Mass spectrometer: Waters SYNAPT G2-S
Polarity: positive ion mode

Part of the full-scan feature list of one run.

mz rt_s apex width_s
605.330 754 6.7e2 3
700.399 754 1.3e3 9
574.813 754 6.5e2 4
560.811 754 6.0e2 3
577.343 754 8.0e2 2
526.871 754 7.1e2 2
530.288 754 6.7e2 1
722.411 754 8.4e2 3
562.334 755 7.2e2 2
619.874 755 6.9e2 2
530.280 756 9.3e2 3
589.343 756 8.4e2 5
650.400 756 7.3e2 3
606.873 757 9.4e2 2
670.378 757 1.1e3 6
422.582 757 6.4e2 3
605.349 757 6.2e2 4
604.830 757 6.2e2 2
532.319 758 6.5e2 1
552.287 758 9.4e2 4
574.805 758 8.8e2 4
649.363 758 9.6e2 4
125.000 758 7.0e2 2
224.966 758 1.2e3 4
642.372 758 7.5e2 3
670.370 758 1.2e3 6
596.316 758 8.7e2 10
567.821 758 8.7e2 3
160.977 758 8.3e2 4
532.312 759 9.3e2 3
577.414 759 6.3e2 2
589.844 759 8.4e2 2
279.093 759 7.3e2 8
575.838 759 1.2e3 9
331.209 759 1.1e3 6
574.305 759 1.1e3 8
567.431 759 1.0e3 2
545.811 759 8.9e2 1
562.841 759 6.9e2 10
215.128 759 6.4e2 17
560.311 760 5.9e2 3
692.384 760 7.8e2 4
613.352 760 7.3e2 3
596.323 760 7.0e2 9
648.350 760 7.5e2 4
554.334 761 7.1e2 6
118.087 764 8.5e2 25
597.861 764 7.6e2 3
567.829 764 8.6e2 6
125.060 764 6.3e2 3
376.270 764 5.9e2 1
606.870 764 1.0e3 7
553.829 764 1.0e3 5
598.853 764 7.4e2 5
590.340 765 9.9e2 1
628.371 765 8.0e2 4
181.158 765 6.6e2 6
562.341 765 1.0e3 12
650.398 765 7.6e2 1
567.822 765 7.5e2 2
618.332 765 6.4e2 9
623.472 766 7.2e2 3
272.959 766 1.2e3 4
206.974 766 1.1e3 4
640.343 766 6.0e2 3
208.971 767 7.1e2 3
532.313 767 6.4e2 6
545.316 767 6.2e2 3
184.170 767 9.3e2 5
575.834 767 9.2e2 4
170.997 767 7.2e2 4
620.867 767 6.3e2 7
554.831 767 7.8e2 2
127.112 767 6.5e2 4
606.876 767 6.1e2 2
628.889 768 6.9e2 3
554.328 769 1.2e3 4
546.312 769 8.6e2 9
567.327 769 8.3e2 4
606.867 769 1.0e3 8
104.071 769 9.5e2 13
575.842 769 1.2e3 9
620.363 769 9.0e2 2
598.358 769 1.2e3 1
650.396 769 9.2e2 3
605.336 769 6.2e2 2
584.856 769 9.9e2 3
590.336 770 9.6e2 2
672.405 770 6.0e2 6
583.321 770 6.0e2 1
523.802 771 8.0e2 3
524.298 771 6.6e2 8
613.352 771 6.2e2 7
315.177 771 5.9e2 5
291.156 771 1.0e3 5
584.858 771 8.5e2 5
318.279 771 7.2e2 4
177.090 771 6.1e2 4
219.138 771 1.2e3 4
576.845 771 6.1e2 2
174.962 772 7.0e2 3
193.984 772 6.5e2 2
584.849 772 7.3e2 5
620.369 773 1.1e3 2
575.837 773 8.0e2 2
209.201 773 1.2e3 5
483.125 774 8.9e2 3
568.324 774 8.6e2 3
628.875 774 8.6e2 2
576.346 774 6.7e2 2
620.362 774 8.7e2 2
299.024 774 6.8e2 2
567.826 775 7.2e2 6
137.097 775 6.0e2 5
524.303 775 6.6e2 3
612.352 775 6.2e2 5
590.334 776 7.2e2 3
554.333 776 7.0e2 4
612.344 776 6.0e2 4
166.160 776 7.6e2 4
234.146 776 1.3e3 5
138.092 776 9.2e2 4
642.377 776 6.2e2 6
181.123 777 7.1e2 5
620.369 777 8.7e2 5
553.833 777 6.6e2 4
196.053 779 7.3e2 4
84.960 779 9.0e2 14
523.802 779 6.5e2 6
576.343 779 1.1e3 4
127.112 779 7.2e2 6
562.837 779 6.8e2 2
553.825 781 6.2e2 2
567.821 781 6.2e2 1
567.327 782 6.0e2 3
628.380 782 1.1e3 14
620.363 782 9.2e2 3
532.316 782 6.6e2 2
184.170 783 6.8e2 4
590.341 783 6.7e2 5
149.132 783 7.4e2 4
279.093 783 6.3e2 2
553.826 784 7.2e2 3
166.159 784 1.1e3 4
249.184 784 8.8e2 4
650.892 784 6.2e2 6
540.326 784 6.0e2 1
221.153 784 6.5e2 5
575.846 785 6.0e2 2
590.342 786 6.6e2 1
584.853 786 7.9e2 6
210.184 786 6.7e2 2
606.868 786 9.9e2 9
628.371 786 6.3e2 2
590.335 787 7.1e2 2
568.328 787 6.9e2 4
619.866 787 7.3e2 4
598.857 788 6.3e2 4
546.310 788 8.3e2 2
628.382 788 1.2e3 3
598.353 789 1.0e3 14
562.341 789 7.6e2 8
236.165 789 8.2e2 3
567.827 790 7.2e2 3
532.320 790 6.5e2 2
650.393 790 1.1e3 4
524.298 790 6.6e2 1
584.856 791 6.4e2 2
575.838 791 7.1e2 3
311.268 792 8.3e2 5
121.029 792 6.9e2 4
628.386 792 1.0e3 6
370.297 793 8.0e2 3
370.293 794 6.2e2 6
584.362 794 8.7e2 5
650.899 795 8.7e2 1
325.140 795 6.2e2 6
553.826 795 9.6e2 2
568.324 795 6.3e2 7
123.081 796 1.1e3 3
127.112 796 6.7e2 14
105.034 796 1.2e3 10
597.855 797 1.0e3 3
308.186 797 7.1e2 4
584.361 798 9.0e2 2
546.313 798 8.2e2 4
532.315 798 6.6e2 2
620.367 798 7.8e2 5
251.162 798 1.1e3 7
575.837 800 9.3e2 1
568.324 800 8.2e2 1
545.815 800 7.6e2 2
219.136 800 6.9e2 5
102.092 800 6.4e2 2
590.340 801 6.5e2 1
281.101 801 7.5e2 1
598.854 801 6.7e2 1
650.893 801 6.2e2 10
235.096 801 6.0e2 1
584.346 801 7.5e2 2
